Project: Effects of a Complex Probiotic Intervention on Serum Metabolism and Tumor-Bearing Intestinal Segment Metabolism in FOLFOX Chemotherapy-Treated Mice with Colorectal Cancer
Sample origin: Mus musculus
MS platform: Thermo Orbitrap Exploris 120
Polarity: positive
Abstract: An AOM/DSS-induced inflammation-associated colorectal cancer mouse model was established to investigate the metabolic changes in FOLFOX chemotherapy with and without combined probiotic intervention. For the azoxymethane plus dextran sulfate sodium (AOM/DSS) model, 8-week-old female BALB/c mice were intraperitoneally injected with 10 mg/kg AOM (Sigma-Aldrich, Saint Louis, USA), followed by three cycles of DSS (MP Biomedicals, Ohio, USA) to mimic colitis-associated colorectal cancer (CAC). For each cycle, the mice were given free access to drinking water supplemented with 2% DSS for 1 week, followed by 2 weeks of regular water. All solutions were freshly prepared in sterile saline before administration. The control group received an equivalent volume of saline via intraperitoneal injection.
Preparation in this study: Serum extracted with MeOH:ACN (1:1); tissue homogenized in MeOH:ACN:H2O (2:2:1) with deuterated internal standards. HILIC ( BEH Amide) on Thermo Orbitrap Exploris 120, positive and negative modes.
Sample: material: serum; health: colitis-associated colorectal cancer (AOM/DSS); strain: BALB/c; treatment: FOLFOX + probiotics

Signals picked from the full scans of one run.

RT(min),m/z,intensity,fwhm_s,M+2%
3.14,135.121,6.7e4,12,-
3.14,158.165,6.7e4,9,-
3.14,228.098,6.7e4,8,-
3.14,158.154,6.6e4,9,-
3.14,318.118,5.9e4,8,-
3.14,139.123,5.4e4,11,-
3.14,145.108,5.0e4,9,-
3.15,101.071,4.3e5,9,-
3.15,131.118,4.1e5,5,-
3.15,127.098,3.9e5,9,24
3.15,108.056,2.1e5,9,-
3.15,114.091,2.0e5,12,-
3.15,442.280,1.8e5,3,-
3.15,197.140,1.5e5,12,-
3.15,99.092,1.4e5,12,-
3.15,171.076,1.1e5,9,-
3.15,89.035,1.1e5,9,-
3.15,124.024,9.8e4,12,-
3.15,87.055,9.1e4,11,-
3.15,99.055,8.2e4,11,-
3.15,97.040,7.6e4,8,-
3.15,266.152,7.6e4,10,-
3.15,156.077,7.4e4,3,-
3.15,180.102,7.4e4,5,-
3.15,227.139,7.2e4,3,-
3.15,86.060,7.0e4,9,-
3.15,125.107,6.6e4,11,-
3.15,202.180,6.2e4,11,-
3.15,181.097,6.0e4,5,-
3.15,85.076,5.8e4,9,-
3.15,133.079,5.7e4,12,-
3.15,100.112,5.7e4,12,-
3.15,141.005,5.7e4,11,-
3.15,131.101,5.4e4,10,-
3.15,336.129,5.2e4,6,-
3.17,162.113,5.9e5,3,-
3.17,164.074,5.7e5,3,-
3.17,147.048,5.4e5,3,-
3.17,451.211,2.6e5,3,-
3.17,380.256,1.8e5,19,-
3.17,179.118,1.1e5,8,-
3.17,199.180,9.9e4,12,-
3.17,445.184,9.5e4,9,-
3.17,245.149,7.4e4,8,-
3.17,233.915,6.6e4,8,-
3.17,506.278,6.4e4,8,-
3.17,338.342,5.3e4,11,-
3.17,173.071,5.2e4,11,-
3.17,391.284,5.0e4,12,-
3.18,133.061,3.5e6,3,-
3.18,115.050,3.2e6,3,-
3.18,90.055,1.3e6,3,-
3.18,171.017,4.9e5,3,-
3.18,274.274,3.7e5,12,-
3.18,375.098,2.9e5,5,-
3.18,155.043,2.5e5,3,-
3.18,758.570,1.7e5,8,-
3.18,786.601,1.5e5,7,26
3.18,85.029,1.5e5,3,-
3.18,85.027,1.4e5,2,-
3.18,382.272,1.3e5,16,-
3.18,202.119,1.2e5,9,-
3.18,760.584,1.2e5,6,-
3.18,402.098,1.1e5,5,-
3.18,281.090,1.1e5,9,-
3.18,225.207,1.1e5,12,-
3.18,810.601,1.1e5,9,-
3.18,446.136,1.1e5,5,-
3.18,806.570,1.0e5,9,-
3.18,703.575,1.0e5,9,-
3.18,184.072,9.8e4,4,-
3.18,526.431,9.7e4,9,-
3.18,570.458,8.2e4,9,-
3.18,279.093,8.0e4,11,-
3.18,658.510,7.5e4,8,-
3.18,614.484,7.2e4,9,-
3.18,685.204,6.8e4,12,-
3.18,834.601,6.8e4,9,-
3.18,482.405,6.7e4,9,-
3.18,215.139,6.6e4,10,-
3.18,611.185,6.5e4,12,-
3.18,320.206,6.4e4,3,-
3.18,540.447,6.3e4,9,-
3.18,758.222,6.2e4,7,41
3.18,686.202,6.1e4,11,-
3.18,496.340,6.1e4,9,-
3.18,782.570,5.9e4,6,-
3.18,584.474,5.7e4,9,-
3.18,496.421,5.7e4,9,-
3.18,628.499,5.5e4,9,-
3.18,524.371,5.4e4,8,-
3.18,232.118,5.0e4,3,-
3.18,72.044,5.0e4,5,-
3.18,208.156,5.0e4,8,-
3.19,118.086,2.2e6,4,-
3.19,204.134,1.5e6,5,-
3.19,76.075,1.4e6,3,-
3.19,124.039,1.4e6,3,-
3.19,294.037,1.1e6,3,-
3.19,374.254,6.7e5,3,-
